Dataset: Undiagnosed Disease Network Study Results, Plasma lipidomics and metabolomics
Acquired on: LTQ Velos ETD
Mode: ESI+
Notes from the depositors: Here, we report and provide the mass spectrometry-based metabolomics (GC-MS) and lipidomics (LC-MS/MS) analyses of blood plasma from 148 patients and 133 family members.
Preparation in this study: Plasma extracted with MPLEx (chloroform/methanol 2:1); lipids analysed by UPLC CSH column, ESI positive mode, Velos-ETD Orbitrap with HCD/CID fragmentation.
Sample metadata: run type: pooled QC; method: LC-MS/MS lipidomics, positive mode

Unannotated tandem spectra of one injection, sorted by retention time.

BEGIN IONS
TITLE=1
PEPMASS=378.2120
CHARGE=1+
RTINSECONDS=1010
361.1826 999
360.3231 990
359.3422 162
343.1649 280
342.3539 150
318.2076 278
248.2106 257
195.1484 111
171.1170 100
157.0229 332
155.1159 150
142.0456 107
141.1299 242
137.1458 145
125.1411 116
123.1645 250
115.0491 486
113.1297 225
101.0313 189
99.0999 494
97.0467 351
95.0685 180
END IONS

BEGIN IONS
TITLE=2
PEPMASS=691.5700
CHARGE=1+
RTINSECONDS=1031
186.0778 106
185.0770 262
184.0734 999
END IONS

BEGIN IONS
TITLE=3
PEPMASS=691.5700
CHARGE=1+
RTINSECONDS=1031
673.6600 119
672.6443 57
186.0669 94
185.0514 272
184.0539 999
END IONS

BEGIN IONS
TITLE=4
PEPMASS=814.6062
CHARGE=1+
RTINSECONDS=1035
755.4623 163
631.4695 999
629.5405 54
609.4879 218
513.2388 41
184.0734 143
146.9819 378
END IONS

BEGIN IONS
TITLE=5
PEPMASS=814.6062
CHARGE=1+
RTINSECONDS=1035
756.6159 160
755.5099 999
631.5830 103
629.6040 371
628.6011 78
627.6168 43
END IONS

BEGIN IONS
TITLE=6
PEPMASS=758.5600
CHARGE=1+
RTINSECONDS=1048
186.0567 50
185.0483 226
184.1033 999
END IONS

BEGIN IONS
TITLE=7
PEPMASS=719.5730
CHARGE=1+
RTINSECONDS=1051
701.6166 179
595.5060 120
184.0589 999
END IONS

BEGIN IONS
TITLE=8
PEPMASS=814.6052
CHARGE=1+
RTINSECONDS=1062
756.6107 999
755.5553 66
754.6193 48
674.6655 74
673.6772 374
672.6028 83
629.6057 984
628.7286 211
627.5679 134
502.3713 132
END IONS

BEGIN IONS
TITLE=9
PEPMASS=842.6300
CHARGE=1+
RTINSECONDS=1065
828.5562 42
825.4702 123
824.6573 89
807.5488 53
806.6204 111
805.6520 326
804.6202 999
784.5587 205
783.4841 220
782.6057 127
771.3649 49
659.4338 62
629.6052 51
600.3411 152
502.3643 140
464.3066 141
END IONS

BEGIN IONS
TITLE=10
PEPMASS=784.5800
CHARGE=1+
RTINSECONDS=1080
725.5974 118
724.5923 178
185.0465 177
184.0614 999
END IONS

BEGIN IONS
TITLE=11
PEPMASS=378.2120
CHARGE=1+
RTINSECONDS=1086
361.1513 998
360.3329 999
359.3494 178
343.1887 269
342.1955 82
332.2993 109
318.0941 370
316.3022 81
315.2117 118
248.1862 369
195.0343 86
159.1265 106
157.1271 399
155.1475 136
142.1556 190
141.1663 256
137.1584 159
123.0591 208
115.1315 332
113.0754 392
101.1126 142
99.1247 478
END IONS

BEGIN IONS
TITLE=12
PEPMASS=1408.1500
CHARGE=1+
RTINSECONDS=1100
888.7019 195
887.7543 808
886.8318 575
718.7250 42
705.5723 225
704.6548 999
703.7859 909
END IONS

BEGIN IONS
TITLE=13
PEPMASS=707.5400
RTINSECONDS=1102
186.0762 113
185.0626 180
184.1055 999
END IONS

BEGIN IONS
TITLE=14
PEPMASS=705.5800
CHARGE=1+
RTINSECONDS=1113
186.0777 108
185.0771 256
184.0734 999
END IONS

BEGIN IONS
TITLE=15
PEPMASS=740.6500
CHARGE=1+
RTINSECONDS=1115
722.7808 132
710.8707 143
599.6219 47
186.0979 77
185.0745 216
184.0711 999
END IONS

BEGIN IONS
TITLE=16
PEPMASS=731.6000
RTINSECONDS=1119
186.0779 115
185.0771 259
184.0733 999
END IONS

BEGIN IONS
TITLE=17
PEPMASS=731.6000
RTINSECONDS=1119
713.7792 121
186.0647 117
185.0745 272
184.0828 999
END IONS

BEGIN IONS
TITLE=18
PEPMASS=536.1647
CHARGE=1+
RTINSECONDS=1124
415.0372 381
359.0290 131
344.9769 278
341.0184 158
326.9662 153
299.0621 892
281.0514 999
239.0952 53
225.0434 62
223.0639 106
221.0848 161
167.0557 102
149.0451 609
147.0659 127
END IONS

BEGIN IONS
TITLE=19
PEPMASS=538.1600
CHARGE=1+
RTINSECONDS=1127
417.0351 677
416.0365 98
361.0266 162
359.0291 86
346.9736 363
345.9781 91
344.9759 152
343.0156 198
328.9629 164
301.0591 842
300.0625 375
299.0617 774
283.0482 992
282.0515 376
281.0510 803
223.0662 122
221.0849 173
167.0555 135
151.0417 290
150.0434 104
149.0450 999
147.0659 194
END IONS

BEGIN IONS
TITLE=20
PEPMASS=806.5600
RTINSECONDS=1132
806.5585 64
747.4852 116
746.4826 447
623.4924 207
622.4895 999
621.4860 153
600.5078 118
184.0735 108
146.9820 299
END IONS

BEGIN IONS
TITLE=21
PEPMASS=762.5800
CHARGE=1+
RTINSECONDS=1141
187.0813 91
186.0779 424
185.0771 414
184.0734 999
END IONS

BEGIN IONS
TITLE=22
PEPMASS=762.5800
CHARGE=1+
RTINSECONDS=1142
187.0848 129
186.0390 523
185.0910 484
184.0971 999
END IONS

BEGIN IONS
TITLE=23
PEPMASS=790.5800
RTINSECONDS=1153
662.5861 73
649.6088 189
605.6184 216
550.3883 121
184.0761 999
END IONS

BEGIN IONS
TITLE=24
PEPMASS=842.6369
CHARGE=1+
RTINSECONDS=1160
783.4979 167
659.5020 999
637.5194 190
513.2382 41
502.3296 41
184.0736 450
146.9819 366
END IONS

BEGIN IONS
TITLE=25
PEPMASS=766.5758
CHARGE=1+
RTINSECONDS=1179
625.5461 254
526.3722 104
184.0960 999
END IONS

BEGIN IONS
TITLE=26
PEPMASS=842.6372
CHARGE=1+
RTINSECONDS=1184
784.6649 999
783.6284 845
782.6519 145
657.7077 63
184.1154 239
END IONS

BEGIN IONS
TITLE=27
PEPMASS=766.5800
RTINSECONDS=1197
707.5267 167
706.5546 382
625.5320 999
184.0466 197
END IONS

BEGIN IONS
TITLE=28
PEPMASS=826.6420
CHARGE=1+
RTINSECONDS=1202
809.5643 63
808.6837 162
807.8347 62
795.6755 101
794.5674 128
790.6492 74
788.6993 45
768.7216 852
767.6807 999
766.6967 142
764.7131 71
691.4983 66
688.5192 41
685.7507 63
643.6036 133
641.6268 122
622.4612 41
546.4193 60
464.4010 166
462.3129 159
358.1725 53
184.0578 448
END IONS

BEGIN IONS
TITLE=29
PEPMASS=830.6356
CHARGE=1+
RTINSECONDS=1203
771.5558 163
647.5620 999
647.4337 128
646.5506 107
185.0771 84
184.0734 970
146.9820 280
END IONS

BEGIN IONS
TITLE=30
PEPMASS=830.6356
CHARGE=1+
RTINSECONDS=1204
794.7156 56
790.7537 47
772.7057 206
771.6426 999
770.6631 61
647.6595 102
END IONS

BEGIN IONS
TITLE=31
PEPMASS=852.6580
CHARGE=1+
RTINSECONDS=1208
835.6541 51
834.7836 223
833.7310 56
823.5579 43
822.6813 123
817.6967 66
806.7268 47
798.5876 44
795.6802 62
794.6601 999
793.6644 853
792.6465 362
735.6303 63
711.5901 114
669.5497 126
592.4385 51
493.7521 43
490.4060 68
465.1978 75
464.3235 90
283.2100 66
END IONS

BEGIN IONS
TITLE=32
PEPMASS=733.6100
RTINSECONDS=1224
186.0779 111
185.0770 264
184.0734 999
END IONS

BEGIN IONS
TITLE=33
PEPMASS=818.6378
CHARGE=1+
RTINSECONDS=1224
818.6302 76
760.6617 999
759.6061 297
758.8480 75
690.2638 73
676.7338 59
184.0273 271
END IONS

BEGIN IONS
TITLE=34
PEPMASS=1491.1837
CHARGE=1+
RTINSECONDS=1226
943.6946 999
774.6873 82
760.6628 694
731.6547 492
END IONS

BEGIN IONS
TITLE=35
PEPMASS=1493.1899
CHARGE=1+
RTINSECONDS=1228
945.7294 634
944.7220 999
943.7249 488
943.1093 43
776.6289 53
775.7836 71
774.6282 61
762.6071 322
761.6533 627
760.6165 415
733.6388 207
732.6480 530
731.6265 292
END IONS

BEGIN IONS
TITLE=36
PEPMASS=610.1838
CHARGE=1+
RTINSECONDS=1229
418.9960 73
415.0370 100
400.9853 207
355.0703 999
344.9769 69
299.0620 210
285.0098 410
281.0514 244
266.9995 141
239.0952 141
221.0848 394
149.0451 236
147.0658 44
END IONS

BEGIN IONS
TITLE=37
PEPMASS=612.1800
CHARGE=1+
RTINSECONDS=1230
417.0352 133
402.9832 168
401.9847 80
400.9849 70
357.0681 999
356.0711 543
355.0703 726
301.0592 125
300.0622 82
299.0618 165
287.0070 173
286.0104 105
285.0097 270
283.0486 115
282.0520 88
281.0513 171
266.9989 90
239.0950 139
223.0810 140
222.0851 116
221.0847 373
149.0450 238
END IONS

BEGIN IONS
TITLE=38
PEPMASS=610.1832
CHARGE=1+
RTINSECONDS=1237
418.9959 68
415.0373 91
400.9853 201
355.0705 999
344.9771 64
299.0621 211
285.0099 410
281.0513 239
266.9996 150
239.0953 140
221.0848 399
149.0451 233
147.0659 43
END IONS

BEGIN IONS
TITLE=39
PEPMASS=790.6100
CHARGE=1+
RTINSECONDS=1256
187.0812 87
186.0778 401
185.0771 417
184.0734 999
124.9998 42
END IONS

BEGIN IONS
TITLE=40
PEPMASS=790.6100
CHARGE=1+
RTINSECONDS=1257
187.0933 57
186.0812 329
185.0739 382
184.0725 999
END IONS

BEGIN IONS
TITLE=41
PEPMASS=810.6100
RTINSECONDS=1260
751.6179 125
750.6130 999
749.7633 102
626.6174 140
184.1129 47
END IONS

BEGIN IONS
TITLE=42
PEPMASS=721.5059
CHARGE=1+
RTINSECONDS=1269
704.5693 72
703.6052 61
702.7344 44
686.3937 77
660.7014 66
647.5357 85
644.3730 52
627.0294 55
597.5254 207
596.6851 51
580.7648 91
578.3606 101
575.5363 85
560.9453 58
480.4037 64
479.4398 59
415.1677 51
389.3713 42
283.3270 92
280.3217 125
185.1537 212
184.1540 999
END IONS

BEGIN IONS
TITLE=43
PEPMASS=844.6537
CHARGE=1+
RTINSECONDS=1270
786.6457 542
785.6061 999
784.6568 79
661.7273 65
659.6803 145
550.3388 70
184.0132 524
END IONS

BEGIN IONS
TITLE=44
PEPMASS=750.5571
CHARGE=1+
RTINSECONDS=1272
732.6915 72
707.5710 51
663.5056 49
626.6094 558
625.6077 688
392.3455 79
390.3461 118
364.2969 97
185.0687 209
184.0781 999
END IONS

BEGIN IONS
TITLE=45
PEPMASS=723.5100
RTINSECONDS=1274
706.6225 353
705.6472 323
705.0032 104
679.6143 52
665.5803 118
664.5695 999
663.4509 644
647.5146 74
625.6351 842
608.6369 57
603.5552 115
599.5508 801
598.6110 280
593.4038 102
581.5607 44
577.5090 131
507.5270 52
465.4081 57
187.1616 63
186.0567 104
185.0988 55
184.0822 329
END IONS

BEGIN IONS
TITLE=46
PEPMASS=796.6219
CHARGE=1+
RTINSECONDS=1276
737.5325 337
655.6241 135
654.6265 80
615.7349 41
613.5719 53
184.0395 999
END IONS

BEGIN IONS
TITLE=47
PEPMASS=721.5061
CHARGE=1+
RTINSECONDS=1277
186.0779 162
185.0770 268
184.0734 999
END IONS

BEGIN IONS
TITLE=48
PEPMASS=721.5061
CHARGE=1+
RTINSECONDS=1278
480.1097 61
186.0902 154
185.0560 263
184.0717 999
END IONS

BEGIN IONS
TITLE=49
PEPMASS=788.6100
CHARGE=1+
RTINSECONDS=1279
185.0886 152
184.1040 999
END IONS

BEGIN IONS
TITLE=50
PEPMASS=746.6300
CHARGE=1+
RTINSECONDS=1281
728.6985 82
605.5929 548
604.6581 94
603.5751 52
185.0523 181
184.0887 999
END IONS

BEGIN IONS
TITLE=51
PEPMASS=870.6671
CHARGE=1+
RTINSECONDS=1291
752.2227 46
703.2411 50
632.6408 53
488.3367 56
464.7460 46
406.6506 56
308.0049 119
262.2767 46
254.8807 53
253.7884 51
186.0559 43
184.0733 999
162.8780 47
120.9105 45
102.8818 54
END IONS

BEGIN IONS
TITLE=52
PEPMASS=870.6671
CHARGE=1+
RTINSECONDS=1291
870.6796 227
812.6508 999
811.6967 134
490.3676 67
END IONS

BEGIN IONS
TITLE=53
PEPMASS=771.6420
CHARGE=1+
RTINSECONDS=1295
753.7313 122
712.6389 49
711.6417 187
184.0842 999
END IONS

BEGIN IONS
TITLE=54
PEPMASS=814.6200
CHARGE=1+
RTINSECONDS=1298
771.5243 120
185.0599 184
184.0771 999
END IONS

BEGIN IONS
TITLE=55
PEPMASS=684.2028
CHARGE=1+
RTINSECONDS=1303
475.0038 84
429.0891 463
418.9960 66
400.9851 174
359.0286 972
355.0703 761
341.0182 999
299.0619 171
285.0097 220
281.0511 182
266.9995 79
239.0951 183
225.0432 322
223.0637 80
221.0847 512
207.0326 71
167.0555 53
149.0450 331
147.0658 66
END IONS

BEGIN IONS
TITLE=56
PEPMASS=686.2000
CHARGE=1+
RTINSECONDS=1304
431.0871 402
429.0885 203
402.9826 191
361.0266 881
360.0291 584
359.0284 933
357.0678 638
356.0712 356
355.0702 582
343.0158 993
342.0184 602
341.0180 999
299.0621 173
287.0070 178
285.0096 323
281.0510 235
239.0950 283
225.0433 540
223.0797 224
222.0848 187
221.0846 730
149.0450 687
END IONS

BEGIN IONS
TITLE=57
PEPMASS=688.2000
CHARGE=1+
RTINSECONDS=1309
433.0837 232
431.0861 269
363.0245 409
362.0271 383
361.0258 917
360.0288 252
359.0527 321
359.0378 329
358.0685 277
357.0677 564
356.0713 290
355.0695 263
345.0127 402
344.0154 383
343.0157 999
342.0169 320
341.0173 356
227.0387 248
225.0436 269
223.0807 446
221.0847 394
149.0450 490
END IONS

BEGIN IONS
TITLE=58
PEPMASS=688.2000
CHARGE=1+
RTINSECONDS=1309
671.4266 67
449.2610 42
433.1729 821
432.1340 529
431.1370 999
430.1701 221
429.1624 148
359.1400 114
358.2183 79
357.1357 172
356.3127 69
345.1052 60
344.0136 59
343.0288 108
341.0695 40
END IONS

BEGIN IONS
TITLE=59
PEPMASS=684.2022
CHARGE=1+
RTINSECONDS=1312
475.0042 74
429.0891 421
418.9956 61
400.9847 160
359.0285 974
355.0702 774
341.0182 999
299.0619 168
285.0095 236
281.0513 182
266.9988 69
266.2848 41
239.0950 169
225.0431 325
223.0637 77
221.0846 514
207.0324 71
167.0555 58
149.0450 355
147.0659 63
END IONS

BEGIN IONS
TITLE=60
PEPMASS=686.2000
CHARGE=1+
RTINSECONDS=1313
431.0873 612
430.0889 194
429.0895 266
402.9835 226
361.0265 897
360.0287 527
359.0288 954
357.0681 716
356.0701 357
355.0706 697
343.0161 999
342.0186 498
341.0175 866
285.0088 254
281.0510 229
239.0954 275
227.0396 210
225.0432 497
223.0814 259
222.0849 177
221.0844 736
149.0450 615
END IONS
